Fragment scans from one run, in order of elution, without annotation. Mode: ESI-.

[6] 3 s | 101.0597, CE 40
s 33-100% at m/z 73.028, 59.013.
m 8-33% at m/z 56.607, 53.844, 50.740.

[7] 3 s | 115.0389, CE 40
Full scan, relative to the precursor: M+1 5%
s 33-100% at m/z 115.039, 71.049.
m 8-33% at m/z 97.029.

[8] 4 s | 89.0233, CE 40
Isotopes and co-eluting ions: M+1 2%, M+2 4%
s 33-100% at m/z 89.023, 59.013.
m 8-33% at m/z 71.897.

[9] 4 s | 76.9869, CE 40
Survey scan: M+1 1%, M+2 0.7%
s 33-100% at m/z 59.984.
m 8-33% at m/z 53.274.

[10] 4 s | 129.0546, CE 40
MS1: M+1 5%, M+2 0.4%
s 33-100% at m/z 129.055, 59.013, 57.033.
m 8-33% at m/z 66.556, 60.648, 56.392.

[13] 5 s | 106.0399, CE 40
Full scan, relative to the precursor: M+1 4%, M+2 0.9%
s 33-100% at m/z 106.040.
m 8-33% at m/z 65.013.

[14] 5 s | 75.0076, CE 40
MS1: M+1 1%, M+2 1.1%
s 33-100% at m/z 75.008, 71.604, 63.546.

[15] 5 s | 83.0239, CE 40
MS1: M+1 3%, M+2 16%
s 33-100% at m/z 83.024.
m 8-33% at m/z 67.939, 55.524, 53.628.

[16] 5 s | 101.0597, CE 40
s 33-100% at m/z 101.060, 89.079, 76.187, 72.560, 67.233, 50.445.

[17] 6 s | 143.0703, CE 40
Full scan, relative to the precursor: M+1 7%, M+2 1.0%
s 33-100% at m/z 143.070, 130.057, 125.059, 83.049.

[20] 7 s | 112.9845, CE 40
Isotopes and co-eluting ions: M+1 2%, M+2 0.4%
s 33-100% at m/z 68.995.
m 8-33% at m/z 112.985, 102.910, 78.199.

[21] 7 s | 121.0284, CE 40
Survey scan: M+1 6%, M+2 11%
s 33-100% at m/z 121.028, 115.445, 79.956.
m 8-33% at m/z 68.462.

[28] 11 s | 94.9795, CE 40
s 33-100% at m/z 94.979, 76.969.
w 0-8% at m/z 76.215, 59.205, 55.998.

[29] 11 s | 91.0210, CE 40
s 33-100% at m/z 74.990, 59.013.
m 8-33% at m/z 91.021, 75.961, 59.966.
w 0-8% at m/z 71.019, 51.955.

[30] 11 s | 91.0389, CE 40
s 33-100% at m/z 74.990.
m 8-33% at m/z 75.961, 59.966, 59.013.

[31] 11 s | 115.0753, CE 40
s 33-100% at m/z 115.076, 71.049.
m 8-33% at m/z 97.028, 94.922, 60.975.

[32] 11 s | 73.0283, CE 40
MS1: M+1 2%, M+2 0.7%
s 33-100% at m/z 60.653, 55.464, 55.017, 53.571.

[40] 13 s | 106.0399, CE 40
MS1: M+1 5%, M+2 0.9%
s 33-100% at m/z 65.013.
m 8-33% at m/z 99.703, 87.292, 84.091.

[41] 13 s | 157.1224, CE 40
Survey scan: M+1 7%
s 33-100% at m/z 157.124.
m 8-33% at m/z 69.016, 61.896.

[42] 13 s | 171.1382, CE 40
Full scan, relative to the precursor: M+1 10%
s 33-100% at m/z 171.138.
m 8-33% at m/z 162.012, 157.134, 133.887.

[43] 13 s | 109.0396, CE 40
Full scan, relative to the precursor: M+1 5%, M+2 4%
s 33-100% at m/z 109.040, 67.029.
m 8-33% at m/z 87.386, 58.029.

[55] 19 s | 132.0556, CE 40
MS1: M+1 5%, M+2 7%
s 33-100% at m/z 132.056, 91.029, 85.947, 67.029.

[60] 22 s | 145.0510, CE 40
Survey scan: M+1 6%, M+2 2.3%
s 33-100% at m/z 118.040.
m 8-33% at m/z 108.928, 88.386, 87.406, 70.502, 64.805.

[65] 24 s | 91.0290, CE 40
s 33-100% at m/z 74.990.
m 8-33% at m/z 91.029, 75.961, 59.966, 50.003.

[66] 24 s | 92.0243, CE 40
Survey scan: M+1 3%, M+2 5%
s 33-100% at m/z 92.024, 65.013.
m 8-33% at m/z 89.820, 70.226, 58.011, 51.309.

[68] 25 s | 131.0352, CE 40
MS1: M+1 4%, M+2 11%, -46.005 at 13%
s 33-100% at m/z 131.035, 89.013, 65.013.
m 8-33% at m/z 103.078, 71.049, 51.981.

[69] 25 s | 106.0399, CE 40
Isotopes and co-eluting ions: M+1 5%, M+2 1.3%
s 33-100% at m/z 65.013.
w 0-8% at m/z 66.009.

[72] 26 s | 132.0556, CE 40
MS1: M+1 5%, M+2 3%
s 33-100% at m/z 104.989, 94.635, 86.195, 85.296, 85.103, 77.674, 65.013.

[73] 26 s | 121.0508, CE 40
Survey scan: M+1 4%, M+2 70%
s 33-100% at m/z 121.051, 88.392.

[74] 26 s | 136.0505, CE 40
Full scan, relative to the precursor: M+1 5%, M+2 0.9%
s 33-100% at m/z 126.734, 121.913, 115.448, 106.386, 88.387, 69.736, 65.549, 50.043.

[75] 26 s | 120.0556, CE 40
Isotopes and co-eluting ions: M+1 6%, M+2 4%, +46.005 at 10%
s 33-100% at m/z 120.056.
m 8-33% at m/z 113.907, 106.623, 91.750, 88.386, 68.393, 62.345, 51.858.

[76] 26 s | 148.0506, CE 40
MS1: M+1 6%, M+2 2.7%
s 33-100% at m/z 148.050, 115.524, 98.555, 74.651, 59.798.

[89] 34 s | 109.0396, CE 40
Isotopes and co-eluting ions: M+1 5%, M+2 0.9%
s 33-100% at m/z 102.912, 102.207, 100.570, 97.992, 94.475, 90.215, 88.390, 78.841, 77.521, 69.838, 66.489, 62.459, 59.487, 56.552.

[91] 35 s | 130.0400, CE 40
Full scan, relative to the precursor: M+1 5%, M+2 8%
s 33-100% at m/z 130.040.
m 8-33% at m/z 65.448, 65.014, 52.480, 50.020.

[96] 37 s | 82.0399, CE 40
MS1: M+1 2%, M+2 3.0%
s 33-100% at m/z 82.040, 56.570.

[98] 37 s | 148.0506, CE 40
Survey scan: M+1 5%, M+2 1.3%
s 33-100% at m/z 141.939, 108.055, 94.879, 67.029.

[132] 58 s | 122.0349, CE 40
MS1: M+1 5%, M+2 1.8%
s 33-100% at m/z 119.161, 98.173, 88.347, 85.063, 80.291, 61.766, 55.394, 53.875.

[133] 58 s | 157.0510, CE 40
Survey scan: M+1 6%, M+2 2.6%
s 33-100% at m/z 133.892, 132.055, 114.117, 107.920, 106.040, 80.080, 65.013.

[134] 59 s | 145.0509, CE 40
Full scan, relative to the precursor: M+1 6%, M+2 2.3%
s 33-100% at m/z 86.102, 78.611, 72.541, 57.036.

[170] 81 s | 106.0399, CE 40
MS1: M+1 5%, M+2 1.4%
s 33-100% at m/z 106.040.
m 8-33% at m/z 65.013, 64.018.
w 0-8% at m/z 96.597, 84.395.

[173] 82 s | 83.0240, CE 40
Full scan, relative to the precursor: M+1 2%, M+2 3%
s 33-100% at m/z 83.024.
m 8-33% at m/z 51.293.

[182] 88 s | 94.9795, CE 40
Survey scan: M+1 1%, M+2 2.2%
s 33-100% at m/z 94.979, 76.969.
w 0-8% at m/z 63.865.

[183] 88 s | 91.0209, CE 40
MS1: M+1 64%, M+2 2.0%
s 33-100% at m/z 74.989.
m 8-33% at m/z 91.022, 75.961, 59.966, 50.003.

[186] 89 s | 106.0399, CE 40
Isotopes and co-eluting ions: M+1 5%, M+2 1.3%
s 33-100% at m/z 65.013.
m 8-33% at m/z 66.009.

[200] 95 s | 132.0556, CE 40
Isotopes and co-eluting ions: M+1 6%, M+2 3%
s 33-100% at m/z 132.056, 91.029, 67.029.
m 8-33% at m/z 105.045, 65.013.

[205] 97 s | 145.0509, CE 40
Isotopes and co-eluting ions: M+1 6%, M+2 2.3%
s 33-100% at m/z 145.050, 118.040.
m 8-33% at m/z 107.696, 107.259, 71.484, 54.589, 54.462, 52.227.

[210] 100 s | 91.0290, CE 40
s 33-100% at m/z 74.990.
m 8-33% at m/z 91.029, 75.961, 59.966, 50.003.

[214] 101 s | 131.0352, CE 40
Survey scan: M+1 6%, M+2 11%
s 33-100% at m/z 131.035, 89.013.
m 8-33% at m/z 90.008, 65.013.

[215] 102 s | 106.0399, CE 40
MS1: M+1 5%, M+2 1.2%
s 33-100% at m/z 65.013.
w 0-8% at m/z 75.935, 66.009.

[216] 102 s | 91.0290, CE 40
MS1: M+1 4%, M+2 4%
s 33-100% at m/z 65.013.
m 8-33% at m/z 83.889, 78.266, 56.569.

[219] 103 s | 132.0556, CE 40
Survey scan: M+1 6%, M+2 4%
s 33-100% at m/z 106.040, 100.971, 71.095, 65.013, 63.941.

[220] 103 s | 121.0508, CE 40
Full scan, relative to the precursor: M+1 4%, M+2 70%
s 33-100% at m/z 121.051, 100.566, 89.553.

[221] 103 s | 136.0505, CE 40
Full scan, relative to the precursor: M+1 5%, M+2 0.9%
s 33-100% at m/z 133.384, 108.222, 86.451, 77.171, 73.760, 71.848, 59.500, 50.907.

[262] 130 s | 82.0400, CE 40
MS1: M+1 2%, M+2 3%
s 33-100% at m/z 61.160, 59.356.

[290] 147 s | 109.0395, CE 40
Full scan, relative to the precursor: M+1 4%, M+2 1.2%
s 33-100% at m/z 76.797.

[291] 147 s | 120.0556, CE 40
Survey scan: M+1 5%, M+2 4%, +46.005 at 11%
s 33-100% at m/z 120.056.
m 8-33% at m/z 115.446, 114.512, 62.679, 59.020.

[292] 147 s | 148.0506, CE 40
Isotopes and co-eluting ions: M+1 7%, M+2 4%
s 33-100% at m/z 142.008, 118.570, 99.514, 88.391, 57.712, 53.919, 52.697.

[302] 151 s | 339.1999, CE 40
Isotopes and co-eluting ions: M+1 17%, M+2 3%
s 33-100% at m/z 216.847.
m 8-33% at m/z 339.200, 275.092, 264.800, 222.257, 72.898, 70.047.

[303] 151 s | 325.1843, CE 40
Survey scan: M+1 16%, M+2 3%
s 33-100% at m/z 217.076.
m 8-33% at m/z 325.185, 268.162, 254.911, 228.048, 217.051, 186.997, 133.892.

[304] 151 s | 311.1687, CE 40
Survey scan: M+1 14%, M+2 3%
s 33-100% at m/z 217.565, 217.540.
m 8-33% at m/z 73.904, 62.199, 53.649, 50.250.

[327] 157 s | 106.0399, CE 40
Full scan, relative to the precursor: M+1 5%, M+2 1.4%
s 33-100% at m/z 106.040.
m 8-33% at m/z 88.388, 73.872, 65.013, 64.018, 53.144, 50.751.

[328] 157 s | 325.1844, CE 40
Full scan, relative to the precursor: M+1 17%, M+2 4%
s 33-100% at m/z 217.312.
m 8-33% at m/z 306.370, 226.273, 166.410, 146.857, 140.320, 131.746, 124.176, 69.840, 53.245.

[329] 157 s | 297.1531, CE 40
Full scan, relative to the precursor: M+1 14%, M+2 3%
s 33-100% at m/z 297.154, 279.336.
m 8-33% at m/z 284.989, 106.988, 100.062.

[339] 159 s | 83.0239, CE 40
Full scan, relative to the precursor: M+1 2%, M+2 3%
s 33-100% at m/z 83.024.
m 8-33% at m/z 80.417, 66.364, 64.969, 60.241.

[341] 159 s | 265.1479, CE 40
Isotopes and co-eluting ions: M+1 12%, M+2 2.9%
s 33-100% at m/z 217.055.
m 8-33% at m/z 215.080, 124.642, 78.140, 69.171, 67.221, 62.701, 54.915.

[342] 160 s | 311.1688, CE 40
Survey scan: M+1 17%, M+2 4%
s 33-100% at m/z 126.038, 125.043, 93.071, 93.049, 89.903.

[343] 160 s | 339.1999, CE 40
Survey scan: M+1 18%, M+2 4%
s 33-100% at m/z 187.009, 174.953, 136.132, 133.890, 99.893.

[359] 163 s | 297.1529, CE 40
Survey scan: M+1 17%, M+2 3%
s 33-100% at m/z 218.906, 218.880.
m 8-33% at m/z 178.982, 95.130.

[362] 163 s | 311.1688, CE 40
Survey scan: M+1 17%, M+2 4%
s 33-100% at m/z 217.048, 217.021.
m 8-33% at m/z 272.204, 211.875, 118.013.

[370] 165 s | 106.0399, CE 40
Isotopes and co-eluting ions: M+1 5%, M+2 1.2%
s 33-100% at m/z 65.013.
w 0-8% at m/z 66.009.

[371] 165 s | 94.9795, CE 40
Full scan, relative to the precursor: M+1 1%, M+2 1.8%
s 33-100% at m/z 94.980, 76.969.
w 0-8% at m/z 74.579, 74.564, 69.863, 68.386, 57.192.

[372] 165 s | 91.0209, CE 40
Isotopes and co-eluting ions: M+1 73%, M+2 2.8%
s 33-100% at m/z 74.990.
m 8-33% at m/z 91.021, 75.961, 59.966, 50.002.
w 0-8% at m/z 68.937.

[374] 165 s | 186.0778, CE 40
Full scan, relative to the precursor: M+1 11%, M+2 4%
s 33-100% at m/z 133.886, 121.050, 102.675, 93.545, 78.295, 77.173, 67.282, 62.677, 58.484, 57.733.

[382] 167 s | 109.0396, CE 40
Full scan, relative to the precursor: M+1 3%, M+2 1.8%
s 33-100% at m/z 109.040, 67.029.
m 8-33% at m/z 83.796, 58.781.

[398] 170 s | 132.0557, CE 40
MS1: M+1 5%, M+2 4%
s 33-100% at m/z 132.056, 91.029, 67.029.
m 8-33% at m/z 127.133, 70.028, 58.006.

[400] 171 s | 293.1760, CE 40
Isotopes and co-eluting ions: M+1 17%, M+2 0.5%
s 33-100% at m/z 217.208.
m 8-33% at m/z 208.976, 187.000, 132.153, 132.006.

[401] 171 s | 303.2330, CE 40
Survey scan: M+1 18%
s 33-100% at m/z 219.861, 219.837, 187.004, 157.133, 132.013, 103.867.

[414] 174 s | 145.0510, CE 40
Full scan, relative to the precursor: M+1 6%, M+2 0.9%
s 33-100% at m/z 145.051, 133.892, 118.040.
m 8-33% at m/z 103.943.

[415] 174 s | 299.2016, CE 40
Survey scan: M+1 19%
s 33-100% at m/z 217.271.
m 8-33% at m/z 218.246.

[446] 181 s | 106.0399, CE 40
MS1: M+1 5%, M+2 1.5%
s 33-100% at m/z 65.013.
w 0-8% at m/z 103.401, 89.725, 86.712, 81.114, 77.832, 66.009.

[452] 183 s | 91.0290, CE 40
s 33-100% at m/z 74.990.
m 8-33% at m/z 91.029, 75.961, 60.930, 59.966, 50.002.

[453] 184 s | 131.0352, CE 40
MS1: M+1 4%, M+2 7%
s 33-100% at m/z 131.035, 89.013.
m 8-33% at m/z 119.102, 72.024, 65.014.

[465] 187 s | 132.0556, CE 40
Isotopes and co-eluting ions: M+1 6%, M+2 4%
s 33-100% at m/z 130.488, 106.040, 96.623, 91.899, 65.013, 53.563.

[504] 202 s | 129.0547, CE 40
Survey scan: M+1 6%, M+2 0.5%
s 33-100% at m/z 129.055, 113.443, 105.882, 100.567, 97.251, 62.790, 57.093, 53.837.

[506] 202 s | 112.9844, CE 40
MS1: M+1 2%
s 33-100% at m/z 68.995.

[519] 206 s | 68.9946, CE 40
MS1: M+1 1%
s 33-100% at m/z 68.995.
m 8-33% at m/z 58.811.

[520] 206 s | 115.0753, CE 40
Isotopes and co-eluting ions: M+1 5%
s 33-100% at m/z 68.995, 60.488.

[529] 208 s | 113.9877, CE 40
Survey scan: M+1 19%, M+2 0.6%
s 33-100% at m/z 69.998, 68.995.
m 8-33% at m/z 84.208, 83.943, 83.536, 60.244.

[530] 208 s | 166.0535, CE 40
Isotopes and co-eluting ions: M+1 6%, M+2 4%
s 33-100% at m/z 166.054, 79.956.
m 8-33% at m/z 157.128, 55.923.

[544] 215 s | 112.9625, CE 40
s 33-100% at m/z 68.995.

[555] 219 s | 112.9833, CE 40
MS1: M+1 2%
s 33-100% at m/z 68.995.

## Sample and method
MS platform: Thermo Q Exactive Orbitrap
Study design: Cell culture medium (DMEM with 10% fetal bovine serum) was treated with or without hydrogen peroxide to find catabolic products of tryptophan. The metabolomes of treated and untreated medium were compared by untargeted LC-MS.
Sample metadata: run type: medium control; material: DMEM with 10% fetal bovine serum; group: VEH; chromatography: HILIC; SeQuant ZIC-pHILIC 5um polymer, 150x2.1mm
Data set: Identifying a tryptophan derivative in hydrogen peroxide-treated cell culture medium
